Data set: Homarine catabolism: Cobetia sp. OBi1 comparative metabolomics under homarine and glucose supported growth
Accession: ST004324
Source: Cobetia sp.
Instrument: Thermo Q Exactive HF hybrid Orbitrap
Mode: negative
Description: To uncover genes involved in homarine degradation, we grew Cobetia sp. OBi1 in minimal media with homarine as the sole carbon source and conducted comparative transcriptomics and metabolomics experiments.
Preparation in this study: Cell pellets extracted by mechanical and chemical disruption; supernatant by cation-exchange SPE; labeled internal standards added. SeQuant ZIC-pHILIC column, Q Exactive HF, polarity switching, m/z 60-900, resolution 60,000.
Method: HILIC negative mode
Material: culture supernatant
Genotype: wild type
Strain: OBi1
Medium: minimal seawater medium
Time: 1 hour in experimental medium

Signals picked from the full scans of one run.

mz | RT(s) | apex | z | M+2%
217.073 | 576 | 5.4e4 | - | -
294.889 | 577 | 6.0e4 | - | -
82.029 | 578 | 4.5e5 | - | -
123.056 | 578 | 4.2e5 | - | -
186.078 | 578 | 4.2e5 | - | -
150.067 | 578 | 4.2e5 | - | -
144.056 | 578 | 3.0e5 | - | -
189.078 | 578 | 3.0e5 | - | -
124.051 | 578 | 2.8e5 | - | -
162.067 | 578 | 2.8e5 | - | -
146.072 | 578 | 2.8e5 | - | -
177.078 | 578 | 2.4e5 | - | -
202.074 | 578 | 2.3e5 | - | -
149.046 | 578 | 2.1e5 | - | -
121.040 | 578 | 2.0e5 | - | -
96.056 | 578 | 2.0e5 | - | -
173.046 | 578 | 1.9e5 | - | -
184.063 | 578 | 1.7e5 | - | -
190.073 | 578 | 1.7e5 | - | -
134.072 | 578 | 1.7e5 | - | -
133.040 | 578 | 1.7e5 | - | -
160.051 | 578 | 1.6e5 | - | -
183.067 | 578 | 1.6e5 | - | -
200.094 | 578 | 1.6e5 | - | -
108.056 | 578 | 1.5e5 | - | -
119.024 | 578 | 1.4e5 | - | -
185.083 | 578 | 1.4e5 | - | -
203.093 | 578 | 1.4e5 | - | -
201.078 | 578 | 1.4e5 | - | -
135.056 | 578 | 1.3e5 | - | -
156.056 | 578 | 1.2e5 | - | -
228.089 | 578 | 1.2e5 | - | -
89.013 | 578 | 1.1e5 | - | -
164.046 | 578 | 1.1e5 | - | -
160.062 | 578 | 1.1e5 | - | -
122.072 | 578 | 9.7e4 | - | -
200.058 | 578 | 9.6e4 | - | -
204.089 | 578 | 9.1e4 | - | -
84.019 | 578 | 8.8e4 | - | -
129.030 | 578 | 6.9e4 | - | -
104.024 | 578 | 6.8e4 | - | -
140.046 | 578 | 6.7e4 | - | -
147.030 | 578 | 6.4e4 | - | -
111.055 | 579 | 3.0e5 | - | -
65.997 | 579 | 2.7e5 | - | -
61.001 | 579 | 2.1e5 | - | -
139.937 | 579 | 1.9e5 | - | -
202.997 | 579 | 7.8e4 | - | -
84.044 | 579 | 7.1e4 | - | -
61.027 | 579 | 6.5e4 | - | -
116.035 | 579 | 6.1e4 | - | -
136.942 | 579 | 5.1e4 | - | -
272.884 | 580 | 1.1e5 | - | -
134.972 | 580 | 7.0e4 | - | -
136.948 | 580 | 1.1e5 | - | -
212.874 | 580 | 9.5e4 | - | -
216.981 | 580 | 9.1e4 | - | -
164.035 | 580 | 7.9e4 | - | -
332.885 | 580 | 7.2e4 | - | -
214.080 | 581 | 3.7e5 | - | -
61.027 | 581 | 7.3e4 | - | -
141.937 | 581 | 6.1e4 | - | -
227.058 | 581 | 5.5e4 | - | -
162.078 | 582 | 1.0e5 | - | -
186.933 | 582 | 6.2e4 | - | -
135.044 | 582 | 5.7e4 | - | -
163.062 | 583 | 4.2e5 | - | -
122.035 | 583 | 3.0e5 | - | -
186.078 | 583 | 2.8e5 | - | -
110.035 | 583 | 2.8e5 | - | -
147.067 | 583 | 2.7e5 | - | -
109.941 | 583 | 2.4e5 | - | -
138.067 | 583 | 2.2e5 | - | -
198.079 | 583 | 2.0e5 | - | -
172.062 | 583 | 1.5e5 | - | -
146.035 | 583 | 1.5e5 | - | -
119.061 | 583 | 1.3e5 | - | -
210.079 | 583 | 1.3e5 | - | -
158.047 | 583 | 9.9e4 | - | -
158.072 | 583 | 8.6e4 | - | -
299.067 | 583 | 8.5e4 | - | -
139.051 | 583 | 6.7e4 | - | -
110.024 | 583 | 5.9e4 | - | -
123.019 | 583 | 5.4e4 | - | -
80.916 | 583 | 5.3e4 | - | -
159.067 | 584 | 3.9e5 | - | -
90.009 | 584 | 2.3e5 | - | -
187.062 | 584 | 2.1e5 | - | -
116.025 | 584 | 1.5e5 | - | -
216.089 | 584 | 1.4e5 | - | -
152.046 | 584 | 1.3e5 | - | -
135.067 | 584 | 1.1e5 | - | -
150.030 | 584 | 8.7e4 | - | -
196.063 | 584 | 8.7e4 | - | -
108.039 | 584 | 8.5e4 | - | -
191.094 | 584 | 8.4e4 | - | -
174.067 | 584 | 8.4e4 | - | -
164.082 | 584 | 8.3e4 | - | -
151.051 | 584 | 6.7e4 | - | -
135.031 | 584 | 6.7e4 | - | -
211.074 | 584 | 6.0e4 | - | -
92.033 | 584 | 5.3e4 | - | -
146.024 | 585 | 9.4e4 | - | -
221.024 | 586 | 2.8e5 | - | -
99.019 | 586 | 2.1e5 | - | -
161.083 | 586 | 1.4e5 | - | -
188.058 | 586 | 6.7e4 | - | -
187.098 | 586 | 5.2e4 | - | -
337.907 | 587 | 6.4e4 | - | -
379.976 | 588 | 1.6e5 | - | -
61.017 | 588 | 1.1e5 | - | -
206.163 | 588 | 9.8e4 | - | -
388.115 | 588 | 8.9e4 | - | -
227.565 | 588 | 8.6e4 | - | -
79.956 | 589 | 8.9e4 | - | -
366.132 | 589 | 5.8e4 | - | -
136.040 | 589 | 5.2e4 | - | -
127.025 | 590 | 9.9e4 | - | -
246.016 | 590 | 9.2e4 | - | -
457.954 | 590 | 5.8e4 | - | -
567.013 | 590 | 5.3e4 | - | -
112.040 | 591 | 6.6e4 | - | -
301.998 | 592 | 1.8e5 | - | -
323.981 | 592 | 6.6e4 | - | -
61.001 | 594 | 3.0e5 | - | -
107.037 | 594 | 6.6e4 | - | -
94.992 | 594 | 7.5e4 | - | -
96.959 | 595 | 1.7e5 | - | -
391.910 | 596 | 7.4e4 | - | -
118.050 | 596 | 6.0e4 | - | -
199.007 | 597 | 1.0e5 | - | -
227.568 | 597 | 9.9e4 | - | -
415.029 | 597 | 6.1e4 | - | -
114.935 | 598 | 6.1e4 | - | -
184.938 | 599 | 1.4e5 | - | -
123.496 | 599 | 6.6e4 | - | -
89.014 | 600 | 1.2e5 | - | -
158.072 | 600 | 7.1e4 | - | -
242.105 | 600 | 5.4e4 | - | -
164.035 | 601 | 6.3e4 | - | -
158.016 | 601 | 5.7e4 | - | -
139.975 | 601 | 5.4e4 | - | -
156.056 | 602 | 8.0e4 | - | -
212.017 | 602 | 7.7e4 | - | -
61.036 | 602 | 7.7e4 | - | -
134.972 | 602 | 7.0e4 | - | -
188.058 | 602 | 6.2e4 | - | -
133.040 | 603 | 1.0e5 | - | -
138.030 | 603 | 6.7e4 | - | -
112.039 | 603 | 6.5e4 | - | -
114.004 | 604 | 1.2e5 | - | -
490.037 | 604 | 8.1e4 | - | -
129.055 | 604 | 8.0e4 | - | -
148.113 | 604 | 7.7e4 | - | -
118.040 | 605 | 4.0e5 | - | -
159.067 | 605 | 3.8e5 | - | -
65.997 | 605 | 2.9e5 | - | -
173.046 | 605 | 2.1e5 | - | -
125.035 | 605 | 1.9e5 | - | -
134.072 | 605 | 1.6e5 | - | -
146.035 | 605 | 1.5e5 | - | -
184.063 | 605 | 1.4e5 | - | -
76.987 | 605 | 1.4e5 | - | -
160.062 | 605 | 1.2e5 | - | -
119.024 | 605 | 1.2e5 | - | -
116.025 | 605 | 1.1e5 | - | -
150.030 | 605 | 1.1e5 | - | -
200.094 | 605 | 1.0e5 | - | -
211.074 | 605 | 7.0e4 | - | -
188.094 | 605 | 6.9e4 | - | -
98.035 | 605 | 6.9e4 | - | -
110.024 | 605 | 6.8e4 | - | -
201.078 | 605 | 6.8e4 | - | -
174.078 | 605 | 5.6e4 | - | -
163.062 | 606 | 4.4e5 | - | -
157.051 | 606 | 4.3e5 | - | -
134.035 | 606 | 4.2e5 | - | -
133.051 | 606 | 3.8e5 | - | -
66.009 | 606 | 3.3e5 | - | -
107.043 | 606 | 3.2e5 | - | -
150.067 | 606 | 3.1e5 | - | -
110.035 | 606 | 3.0e5 | - | -
124.051 | 606 | 2.7e5 | - | -
186.078 | 606 | 2.7e5 | - | -
111.055 | 606 | 2.5e5 | - | -
95.024 | 606 | 2.4e5 | - | -
108.019 | 606 | 2.1e5 | - | -
149.046 | 606 | 1.8e5 | - | -
225.090 | 606 | 1.0e5 | - | -
227.058 | 606 | 8.5e4 | - | -
164.046 | 606 | 8.0e4 | - | -
229.018 | 607 | 3.1e5 | - | -
133.059 | 607 | 1.5e5 | - | -
162.078 | 607 | 8.3e4 | - | -
196.063 | 607 | 7.4e4 | - | -
100.003 | 607 | 7.1e4 | - | -
120.019 | 607 | 6.3e4 | - | -
191.057 | 607 | 6.2e4 | - | -
474.844 | 607 | 6.0e4 | - | -
165.040 | 608 | 1.2e5 | - | -
